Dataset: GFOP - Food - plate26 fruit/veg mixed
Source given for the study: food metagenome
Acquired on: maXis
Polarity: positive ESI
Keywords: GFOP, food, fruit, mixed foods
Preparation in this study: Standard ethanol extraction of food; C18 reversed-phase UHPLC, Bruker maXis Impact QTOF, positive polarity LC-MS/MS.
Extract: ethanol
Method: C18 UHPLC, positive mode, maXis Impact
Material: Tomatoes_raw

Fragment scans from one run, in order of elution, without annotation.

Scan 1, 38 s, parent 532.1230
dominant (over 60%):
179.045 / 225.039
major (25 to 60%):
162.022 / 183.028 / 233.058 / 308.091
minor (5 to 25%):
130.049 / 144.011 / 165.020 / 180.037 / 207.027 / 226.041 / 234.060 / 457.091

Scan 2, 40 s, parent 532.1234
dominant (over 60%):
179.045 / 225.038
major (25 to 60%):
162.021 / 183.028 / 233.059 / 308.090
minor (5 to 25%):
165.018 / 207.028 / 220.118 / 226.041 / 238.131 / 284.110 / 291.066 / 457.091

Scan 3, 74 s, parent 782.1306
dominant (over 60%):
144.080
minor (5 to 25%):
145.084 / 161.107 / 622.030

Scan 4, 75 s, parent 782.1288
dominant (over 60%):
144.080
minor (5 to 25%):
145.084 / 161.107 / 622.028

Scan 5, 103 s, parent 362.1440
dominant (over 60%):
163.039
major (25 to 60%):
131.047
minor (5 to 25%):
97.028 / 103.055 / 132.053 / 135.041 / 145.027 / 163.074 / 164.040 / 181.049 / 237.025 / 257.037

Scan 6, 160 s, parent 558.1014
dominant (over 60%):
251.019
minor (5 to 25%):
129.068 / 162.023 / 179.047 / 233.005 / 245.058 / 252.022 / 282.992 / 326.026 / 483.074
trace (up to 5%):
187.050 / 233.058 / 429.071 / 465.060

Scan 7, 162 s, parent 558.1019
dominant (over 60%):
251.017
minor (5 to 25%):
162.020 / 179.048 / 207.028 / 233.008 / 233.057 / 245.055 / 252.022 / 282.990 / 326.033 / 483.071
trace (up to 5%):
142.032 / 170.025 / 429.062

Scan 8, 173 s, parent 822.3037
dominant (over 60%):
177.054
minor (5 to 25%):
142.085 / 160.097 / 178.058 / 321.097 / 339.107 / 498.195 / 822.302
trace (up to 5%):
145.027 / 340.112

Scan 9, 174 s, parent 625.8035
dominant (over 60%):
623.032
major (25 to 60%):
622.029
minor (5 to 25%):
540.005 / 541.008 / 624.032
trace (up to 5%):
477.991

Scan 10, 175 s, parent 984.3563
dominant (over 60%):
160.097 / 177.054
major (25 to 60%):
142.085 / 322.150
minor (5 to 25%):
125.058 / 161.098 / 178.056 / 321.099 / 323.153 / 339.108 / 501.156 / 984.360

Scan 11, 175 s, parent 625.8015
dominant (over 60%):
623.032
major (25 to 60%):
622.029
minor (5 to 25%):
540.005 / 541.009 / 624.035
trace (up to 5%):
477.992

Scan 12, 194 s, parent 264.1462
dominant (over 60%):
201.053 / 205.064 / 222.065 / 233.059 / 237.090 / 250.060
major (25 to 60%):
98.059 / 137.059 / 177.069 / 186.032 / 194.071 / 223.071 / 234.065 / 251.069

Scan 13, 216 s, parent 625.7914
dominant (over 60%):
623.031
major (25 to 60%):
622.028
minor (5 to 25%):
534.752 / 535.757 / 540.003 / 541.008 / 616.787 / 617.285 / 624.032
trace (up to 5%):
477.987 / 536.260 / 558.013

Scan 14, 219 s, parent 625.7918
dominant (over 60%):
535.760 / 623.030
major (25 to 60%):
457.204 / 536.260 / 622.028
minor (5 to 25%):
457.706 / 536.762 / 540.006 / 541.009 / 592.384 / 616.786 / 617.288 / 624.033 / 625.791

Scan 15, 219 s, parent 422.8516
dominant (over 60%):
116.071
major (25 to 60%):
240.159 / 258.169
minor (5 to 25%):
117.074 / 125.096 / 212.162 / 241.161 / 259.171
trace (up to 5%):
70.067 / 97.101

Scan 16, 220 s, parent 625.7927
dominant (over 60%):
623.030
major (25 to 60%):
622.028
minor (5 to 25%):
540.005 / 541.006 / 624.032
trace (up to 5%):
535.759 / 558.015

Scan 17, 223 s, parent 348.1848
dominant (over 60%):
123.043 / 222.112
minor (5 to 25%):
124.046 / 165.054 / 223.115 / 293.184 / 303.050
trace (up to 5%):
112.111 / 137.058

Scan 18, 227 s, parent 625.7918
dominant (over 60%):
623.030
major (25 to 60%):
622.027
minor (5 to 25%):
428.314 / 477.987 / 535.760 / 540.001 / 541.007 / 592.380 / 610.391 / 616.784 / 624.031
trace (up to 5%):
430.327 / 536.263 / 608.379

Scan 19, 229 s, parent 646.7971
dominant (over 60%):
457.203
major (25 to 60%):
135.080 / 145.048 / 255.211 / 273.220 / 457.706 / 512.240 / 526.754 / 556.765
minor (5 to 25%):
149.096 / 412.321 / 527.253 / 542.252 / 574.373

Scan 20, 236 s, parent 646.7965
dominant (over 60%):
457.204
major (25 to 60%):
135.079 / 457.706 / 526.754 / 556.763 / 557.266
minor (5 to 25%):
145.048 / 149.095 / 255.210 / 273.220 / 412.320 / 512.243 / 527.255 / 542.250

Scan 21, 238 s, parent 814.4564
dominant (over 60%):
752.420 / 812.442 / 814.456
major (25 to 60%):
590.367 / 753.424 / 754.435
minor (5 to 25%):
543.331 / 572.357 / 573.360 / 574.370 / 591.370 / 592.381 / 632.379 / 755.440

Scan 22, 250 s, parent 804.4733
dominant (over 60%):
592.385 / 772.447
major (25 to 60%):
754.432 / 773.452
minor (5 to 25%):
255.210 / 273.221 / 435.273 / 436.272 / 593.385 / 594.385 / 610.382 / 755.440 / 774.449
trace (up to 5%):
163.042

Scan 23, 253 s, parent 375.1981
dominant (over 60%):
375.197
minor (5 to 25%):
213.143
trace (up to 5%):
257.078

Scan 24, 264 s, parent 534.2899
dominant (over 60%):
457.205 / 527.763
major (25 to 60%):
457.706
minor (5 to 25%):
127.038 / 140.106 / 145.049 / 161.131 / 255.209 / 273.220 / 414.338 / 432.349 / 435.274 / 526.754 / 528.264

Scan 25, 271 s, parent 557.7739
dominant (over 60%):
527.763 / 528.265
major (25 to 60%):
457.205 / 457.706
minor (5 to 25%):
145.048 / 149.096 / 161.132 / 414.336 / 458.208 / 474.359 / 518.758 / 519.254 / 528.766 / 557.773

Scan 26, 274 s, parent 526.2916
dominant (over 60%):
120.080 / 233.166 / 416.350
major (25 to 60%):
86.095 / 161.129 / 219.146 / 261.157 / 265.152 / 481.208 / 519.764 / 520.259
minor (5 to 25%):
234.167 / 428.357 / 457.204

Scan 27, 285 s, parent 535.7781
dominant (over 60%):
535.778
minor (5 to 25%):
430.361 / 457.206 / 526.773 / 527.271
trace (up to 5%):
91.039 / 120.078 / 129.099 / 145.052 / 161.130 / 255.210 / 431.368 / 455.263 / 457.702

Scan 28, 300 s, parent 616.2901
dominant (over 60%):
145.059
major (25 to 60%):
139.112 / 155.106 / 173.116 / 179.047 / 293.209 / 540.008
minor (5 to 25%):
162.020 / 163.061 / 177.033 / 386.234 / 393.968 / 477.983 / 558.018

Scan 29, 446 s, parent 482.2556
dominant (over 60%):
148.997 / 337.273
minor (5 to 25%):
81.072 / 127.015 / 201.053 / 338.277
trace (up to 5%):
95.086 / 107.085 / 109.100 / 176.994 / 183.039 / 245.227

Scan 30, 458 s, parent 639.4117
dominant (over 60%):
639.408
trace (up to 5%):
507.247

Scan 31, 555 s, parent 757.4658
dominant (over 60%):
277.179 / 613.447
major (25 to 60%):
137.060 / 184.073 / 614.446
minor (5 to 25%):
231.175 / 249.182 / 278.181 / 337.269 / 351.216 / 573.483 / 611.436 / 615.449 / 631.452

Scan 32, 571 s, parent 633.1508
dominant (over 60%):
633.149
minor (5 to 25%):
223.062 / 225.064 / 287.006 / 299.060 / 301.055 / 355.069 / 356.067 / 357.067
trace (up to 5%):
224.064 / 285.008 / 300.061 / 358.070 / 373.094

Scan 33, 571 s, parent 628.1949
dominant (over 60%):
355.072
major (25 to 60%):
223.063 / 225.041 / 285.010 / 299.062 / 356.071 / 359.030 / 371.101
minor (5 to 25%):
167.053 / 224.064 / 281.052 / 297.082 / 300.063 / 357.066

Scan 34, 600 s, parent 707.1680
dominant (over 60%):
707.169
minor (5 to 25%):
223.064 / 299.062 / 355.070 / 356.068 / 357.069
trace (up to 5%):
224.064 / 225.060 / 285.006 / 358.068 / 359.033 / 361.020 / 362.020 / 371.100

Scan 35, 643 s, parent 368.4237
dominant (over 60%):
324.326 / 368.426
minor (5 to 25%):
325.329

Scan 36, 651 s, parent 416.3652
dominant (over 60%):
151.075
minor (5 to 25%):
135.081 / 150.066 / 152.079 / 177.091 / 191.105 / 205.125 / 416.367
trace (up to 5%):
165.090

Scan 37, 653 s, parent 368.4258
dominant (over 60%):
324.325 / 368.423
minor (5 to 25%):
203.049 / 325.329

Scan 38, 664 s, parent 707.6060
dominant (over 60%):
707.607
trace (up to 5%):
203.051 / 583.465 / 705.491 / 705.591

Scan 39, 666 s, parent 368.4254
dominant (over 60%):
368.425
major (25 to 60%):
324.326
minor (5 to 25%):
325.327

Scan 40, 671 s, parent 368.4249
dominant (over 60%):
368.424
major (25 to 60%):
324.326
minor (5 to 25%):
325.328

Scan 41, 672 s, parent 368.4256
dominant (over 60%):
368.424
major (25 to 60%):
324.326
minor (5 to 25%):
325.329
trace (up to 5%):
203.048 / 324.283

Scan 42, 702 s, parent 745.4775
dominant (over 60%):
745.476
minor (5 to 25%):
148.998 / 467.257 / 489.236 / 599.499 / 619.474 / 621.489 / 622.493 / 623.502 / 743.453
trace (up to 5%):
443.249 / 600.497 / 601.510 / 602.528

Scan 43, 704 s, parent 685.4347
dominant (over 60%):
685.436
trace (up to 5%):
683.441

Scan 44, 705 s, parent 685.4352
dominant (over 60%):
685.436

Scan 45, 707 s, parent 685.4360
dominant (over 60%):
685.436

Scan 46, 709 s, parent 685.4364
dominant (over 60%):
685.437

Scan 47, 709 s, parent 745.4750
dominant (over 60%):
745.475
minor (5 to 25%):
148.996 / 301.211 / 467.249 / 489.235 / 601.519 / 621.482 / 623.503 / 685.430
trace (up to 5%):
170.976 / 325.214 / 599.509 / 622.490 / 686.431

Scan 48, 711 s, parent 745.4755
dominant (over 60%):
745.477
minor (5 to 25%):
148.996 / 301.209 / 325.209 / 443.256 / 467.250 / 489.235 / 601.517 / 621.486 / 622.491
trace (up to 5%):
170.979 / 465.239 / 600.520 / 623.493

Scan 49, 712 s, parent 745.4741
dominant (over 60%):
745.477
minor (5 to 25%):
148.996 / 301.212 / 325.210 / 467.251 / 489.239 / 601.518 / 621.486 / 623.506 / 743.466
trace (up to 5%):
170.980 / 443.253 / 599.505 / 600.509

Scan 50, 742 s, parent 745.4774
dominant (over 60%):
745.473
minor (5 to 25%):
148.996 / 170.979 / 301.212 / 325.211 / 465.238 / 467.252 / 489.234 / 621.476 / 623.501
trace (up to 5%):
468.256 / 490.238 / 601.511 / 743.460

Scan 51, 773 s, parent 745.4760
dominant (over 60%):
745.478
minor (5 to 25%):
148.997 / 170.979 / 301.212 / 443.252 / 467.253 / 489.231 / 601.520 / 623.498
trace (up to 5%):
325.214 / 465.227 / 468.254 / 602.523 / 743.458

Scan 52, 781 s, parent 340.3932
dominant (over 60%):
340.392
minor (5 to 25%):
296.291
